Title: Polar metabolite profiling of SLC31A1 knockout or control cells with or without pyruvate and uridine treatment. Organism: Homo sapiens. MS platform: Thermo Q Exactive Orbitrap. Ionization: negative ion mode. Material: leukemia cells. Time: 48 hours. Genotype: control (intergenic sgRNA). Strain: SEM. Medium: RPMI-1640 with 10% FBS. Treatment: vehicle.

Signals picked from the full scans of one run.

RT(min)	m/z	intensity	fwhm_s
17.90	336.901	9.5e5	23
17.90	277.925	9.3e5	24
17.90	666.282	6.2e5	19
17.90	505.848	3.0e5	22
17.90	673.799	2.4e5	16
17.90	571.821	1.6e5	21
17.90	372.894	1.3e5	32
17.90	908.712	1.3e6	22
17.90	480.853	1.0e6	19
17.90	82.975	9.5e5	28
17.90	312.915	9.5e5	28
17.90	860.053	7.1e5	16
17.90	522.863	6.4e5	22
17.90	484.850	6.0e5	23
17.90	739.262	5.8e5	18
17.90	613.301	5.7e5	19
17.90	295.405	5.5e5	19
17.90	772.250	5.4e5	18
17.90	408.884	4.6e5	9
17.90	375.923	4.0e5	24
17.90	185.976	3.8e5	26
17.90	481.887	3.7e5	20
17.90	838.397	3.5e5	6
17.90	388.888	2.8e5	7
17.90	966.017	2.7e5	12
17.90	567.832	2.7e5	19
17.90	692.786	2.5e5	20
17.90	718.272	2.1e5	9
17.90	931.195	2.1e5	15
17.90	698.277	2.0e5	17
17.90	82.973	1.9e5	28
17.90	790.078	1.9e5	7
17.90	138.999	1.9e5	18
17.90	100.002	1.5e5	12
17.90	478.858	1.5e5	16
17.90	91.638	1.4e5	26
17.90	694.805	1.3e5	13
17.90	383.889	1.2e5	22
17.90	254.929	1.1e5	15
17.90	82.087	1.1e5	6
17.93	140.978	1.4e6	35
17.93	802.743	8.2e5	22
17.93	162.966	6.9e5	22
17.93	838.064	6.6e5	19
17.93	162.953	6.3e5	15
17.93	931.698	6.1e5	20
17.93	732.095	5.7e5	23
17.93	683.444	5.2e5	18
17.93	228.920	5.2e5	6
17.93	124.002	5.2e5	22
17.93	633.297	4.6e5	18
17.93	686.781	3.9e5	12
17.93	294.887	3.2e5	22
17.93	156.955	2.8e5	22
17.93	162.906	2.3e5	6
17.93	812.749	2.2e5	13
17.93	220.919	1.9e5	16
17.93	182.989	1.8e5	19
17.93	266.929	1.7e5	28
17.93	222.927	1.1e5	6
17.93	334.735	1.1e5	24
17.93	555.826	1.0e5	8
17.93	103.028	7.4e4	7
17.95	654.791	5.0e5	18
17.95	628.831	1.7e5	22
17.95	311.939	1.4e5	17
17.95	226.018	1.4e6	78
17.95	825.733	9.4e5	20
17.95	272.922	9.2e5	29
17.95	754.088	8.5e5	18
17.95	190.944	4.3e5	32
17.95	402.884	3.6e5	19
17.95	243.979	3.5e5	26
17.95	150.963	2.8e5	28
17.95	706.784	2.6e5	15
17.95	162.970	2.6e5	18
17.95	590.815	2.2e5	6
17.95	707.774	1.7e5	6
17.95	96.977	1.7e5	98
17.95	645.293	1.3e5	10
17.95	354.893	1.2e5	6
17.95	540.820	1.1e5	12
17.95	81.991	1.1e5	16
17.95	295.040	1.1e5	25
17.95	600.816	9.7e4	9
17.97	334.929	1.3e5	9
17.97	349.390	1.2e5	7
17.98	482.871	1.2e6	22
17.98	164.978	1.0e6	34
17.98	227.948	1.0e6	25
17.98	190.955	8.6e5	31
17.98	465.856	7.5e5	22
17.98	789.408	7.2e5	18
17.98	508.836	4.7e5	23
17.98	244.963	4.6e5	23
17.98	873.384	4.6e5	25
17.98	147.963	4.1e5	34
17.98	99.006	3.6e5	28
17.98	878.215	3.3e5	16
17.98	163.016	2.6e5	18
17.98	294.890	2.3e5	10
17.98	489.853	2.1e5	18
17.98	580.814	1.8e5	19
17.98	230.947	1.7e5	22
17.98	498.820	1.5e5	6
17.98	98.025	1.5e5	10
17.98	378.886	1.4e5	15
17.98	420.864	1.3e5	12
17.98	401.082	1.2e5	19
17.98	115.004	1.1e5	9
17.98	335.060	9.7e4	28
17.98	268.973	9.0e4	7
17.98	189.009	8.8e4	18
17.98	611.814	7.7e4	9
17.98	335.931	7.2e4	9
18.00	162.954	5.5e5	23
18.00	228.944	4.7e5	12
18.00	754.422	2.5e5	7
18.00	122.963	2.2e5	4
18.00	229.025	1.9e5	11
18.00	205.974	1.5e5	31
18.00	123.004	1.4e5	21
18.00	586.819	8.3e4	9
18.02	334.855	1.6e5	10
18.03	167.961	3.2e5	34
18.03	122.972	2.6e5	15
18.03	641.779	9.8e4	7
18.03	587.853	9.5e4	10
18.05	162.905	2.3e5	13
18.05	211.953	1.5e5	12
18.05	122.931	1.3e5	13
18.05	845.731	1.2e5	6
18.05	417.862	1.1e5	4
18.08	122.963	2.1e5	7
18.08	412.886	1.5e5	15
18.08	726.779	1.3e5	6
18.08	188.956	1.2e5	13
18.08	315.902	1.2e5	14
18.08	228.837	1.1e5	9
18.08	878.714	9.7e4	7
18.10	364.880	1.1e5	4
18.10	182.923	1.1e5	7
18.10	101.989	1.1e5	25
18.10	182.005	9.7e4	10
18.10	199.955	7.5e4	7
18.12	852.716	1.6e5	9
18.15	567.802	2.9e5	7
18.15	257.982	2.9e5	3
18.15	693.766	2.8e5	10
18.15	799.731	2.5e5	7
18.15	362.993	1.7e5	10
18.15	356.375	1.5e5	8
18.15	229.021	1.0e5	11
18.15	694.267	8.7e4	5
18.15	171.103	8.1e4	6
18.17	620.786	2.3e5	9
18.17	138.942	1.1e6	6
18.17	673.770	3.0e5	7
18.17	779.735	2.5e5	10
18.17	746.747	1.9e5	10
18.17	832.715	1.3e5	10
18.19	587.799	1.4e5	12
18.20	408.855	1.1e6	9
18.20	257.981	9.6e5	3
18.20	355.873	9.6e5	10
18.20	375.869	8.0e5	11
18.20	628.773	8.0e5	9
18.20	306.985	5.1e5	3
18.20	275.013	4.5e5	3
18.20	362.993	3.2e5	4
18.20	726.751	2.8e5	10
18.20	640.782	2.7e5	9
18.20	946.672	2.5e5	10
18.20	416.947	2.1e5	4
18.20	364.991	1.9e5	3
18.20	198.990	1.9e5	7
18.20	162.954	1.8e5	7
18.20	259.984	1.7e5	6
18.20	228.013	1.7e5	3
18.20	461.837	1.7e5	9
18.20	199.983	1.2e5	4
18.20	905.695	1.2e5	7
18.20	469.824	1.0e5	9
18.20	426.937	1.0e5	8
18.22	562.800	6.3e5	12
18.22	840.707	5.1e5	10
18.22	734.738	4.7e5	9
18.22	681.757	2.1e5	7
18.22	668.765	1.8e5	11
18.22	701.753	1.5e5	6
18.22	754.736	1.5e5	7
18.22	575.789	1.3e5	6
18.22	500.824	1.0e5	10
18.22	774.733	8.5e4	9
18.24	309.894	1.8e5	15
18.24	409.357	9.5e4	9
18.24	498.845	9.3e4	11
18.25	522.806	1.3e6	10
18.25	383.856	3.0e5	9
18.25	648.770	1.9e5	9
18.25	432.873	1.4e5	12
18.25	962.645	1.3e5	9
18.25	709.739	1.2e5	7
18.25	325.925	1.2e5	13
18.25	415.859	1.1e5	10
18.25	595.786	1.0e5	7
18.25	417.344	9.1e4	4
18.25	524.806	8.9e4	11
18.25	376.371	8.9e4	12
18.27	363.860	4.3e5	8
18.27	326.909	2.4e5	12
18.27	636.760	1.4e5	6
18.27	684.742	1.2e5	9
18.27	603.772	1.2e5	6
18.27	656.756	1.1e5	7
18.27	583.777	8.7e4	7
18.27	293.899	8.5e4	12
18.27	284.898	4.4e5	16
18.27	644.747	3.9e5	9
18.27	286.916	3.1e5	16
18.27	750.715	2.8e5	9
18.27	856.680	2.6e5	9
18.27	392.881	1.6e5	15
18.27	689.744	1.4e5	6
18.29	697.731	9.4e4	6
18.29	611.762	8.9e4	6
18.29	477.811	7.6e4	10
18.30	95.986	1.5e6	7
18.30	538.780	5.7e5	10
18.30	578.774	4.1e5	10
18.30	220.945	3.3e5	21
18.30	424.829	3.2e5	12
18.30	288.896	2.6e5	10
18.30	285.933	2.5e5	17
18.30	371.847	2.3e5	7
18.30	269.901	2.2e5	14
18.30	978.617	1.4e5	6
18.30	391.842	1.3e5	11
18.30	872.654	1.2e5	12
18.30	672.730	9.7e4	8
18.30	203.929	8.9e4	21
18.30	122.963	8.7e4	6
18.30	758.701	7.6e4	8
18.30	664.743	7.5e4	7
18.32	472.809	7.9e5	14
18.32	434.814	2.2e5	14
18.32	766.688	1.9e5	9
18.32	200.942	1.6e5	29
18.32	219.961	1.3e5	23
18.32	994.592	1.0e5	8
18.32	485.798	9.9e4	9
18.32	493.785	9.2e4	11
18.32	713.705	7.7e4	8
18.32	700.715	7.5e4	11
18.35	161.958	4.3e5	27
18.35	554.756	3.6e5	20
18.35	660.721	3.0e5	11
18.35	594.748	2.2e5	14
18.35	304.870	1.7e5	16
18.35	342.883	1.4e5	24
18.35	300.873	1.3e5	12
18.35	490.781	1.3e5	18
18.35	246.910	1.2e5	18
18.35	474.807	1.2e5	16
18.35	888.627	1.2e5	11
18.35	272.901	9.2e4	15
18.35	516.798	9.1e4	11
18.35	532.772	8.9e4	17
18.35	652.734	8.9e4	7
18.35	206.929	8.7e4	14
18.35	379.834	8.4e4	21
18.37	488.782	5.4e5	21
18.37	676.697	1.8e5	24
18.37	156.952	1.3e5	24
18.37	325.868	9.7e4	18
18.37	668.708	8.5e4	18
18.37	399.831	8.3e4	8
18.39	448.790	9.0e5	21
18.40	440.803	1.9e5	23
18.40	180.952	1.9e5	24
18.40	610.724	1.4e5	21
18.40	782.662	1.4e5	32
18.40	285.875	1.2e5	17
18.40	301.907	9.3e4	20
18.40	904.600	8.6e4	30
18.40	236.919	8.0e4	15
18.40	501.772	7.7e4	24
18.40	920.574	7.6e4	20
18.40	607.736	7.2e4	12
18.42	570.730	2.5e5	21
18.42	194.908	6.2e5	21
18.42	119.002	2.4e5	26
18.42	184.930	2.2e5	29
18.42	450.788	2.1e5	20
18.42	384.817	2.1e5	17
18.42	302.891	1.6e5	24
18.42	141.974	1.5e5	27
18.42	586.703	1.3e5	18
18.42	798.635	1.3e5	23
18.42	74.968	9.5e4	30
18.42	548.745	8.6e4	19
18.42	358.857	7.3e4	14
18.44	342.826	1.5e6	19
18.44	382.818	1.0e6	20
18.44	464.764	4.4e5	19
18.44	398.792	4.0e5	17
18.44	504.756	2.8e5	18
18.44	238.859	2.7e5	15
18.45	72.970	1.4e6	14
18.45	276.854	1.3e6	18
18.45	358.800	3.9e5	17
18.45	118.958	3.3e5	27
18.45	344.824	3.0e5	18
18.45	480.738	1.5e5	15
18.45	97.984	1.5e5	30
18.45	466.762	1.5e5	17
18.45	360.798	1.1e5	15
18.47	692.671	1.1e5	19
18.47	222.891	9.2e4	20
18.47	814.609	8.6e4	14
18.47	177.932	7.1e4	21
18.50	236.861	1.3e6	18
18.50	154.916	5.9e5	21
18.50	278.852	3.1e5	15
18.50	292.828	1.6e5	14
18.50	400.791	1.3e5	18
18.50	520.730	1.1e5	15
18.50	626.697	8.8e4	15
18.50	156.914	8.6e4	18
18.50	414.766	8.0e4	15
18.52	160.950	1.4e6	26
18.52	198.905	7.8e5	20
18.52	320.844	1.3e5	18
18.52	200.904	1.1e5	21
18.52	196.906	9.5e4	23
18.54	257.982	1.6e5	3
18.54	275.013	1.2e5	3
18.54	362.993	1.1e5	5
18.55	112.988	9.8e4	79
18.55	623.713	7.6e4	17
18.65	257.981	1.1e5	5
18.65	362.993	7.8e4	6
18.75	257.981	1.2e5	4
18.78	766.688	9.8e4	26
18.86	644.747	1.5e5	32
18.88	562.801	1.1e5	31
18.88	363.860	1.3e5	28
18.88	872.654	9.2e4	31
18.90	522.806	1.6e5	34
18.91	367.883	7.4e4	18
18.91	734.738	7.2e4	22
18.93	506.832	1.0e5	26
18.93	856.681	8.7e4	25
18.93	383.857	8.3e4	30
18.93	636.761	7.4e4	21
18.93	664.743	7.2e4	17
18.95	400.868	3.5e5	27
18.95	362.993	1.6e5	3
18.95	257.982	1.5e5	4
18.95	440.861	1.5e5	27
18.95	275.013	1.4e5	3
18.95	396.961	1.4e5	5
18.95	364.991	1.2e5	3
18.96	750.715	1.1e5	30
18.96	375.869	1.0e5	24
18.99	408.855	1.7e5	21
19.01	628.774	1.5e5	26
19.01	355.873	1.3e5	23
19.04	347.886	7.6e4	22
19.40	99.009	3.2e5	11
19.51	105.019	2.9e5	11
19.64	99.009	3.5e5	11
19.69	94.993	5.1e5	69
19.79	99.009	3.3e5	8
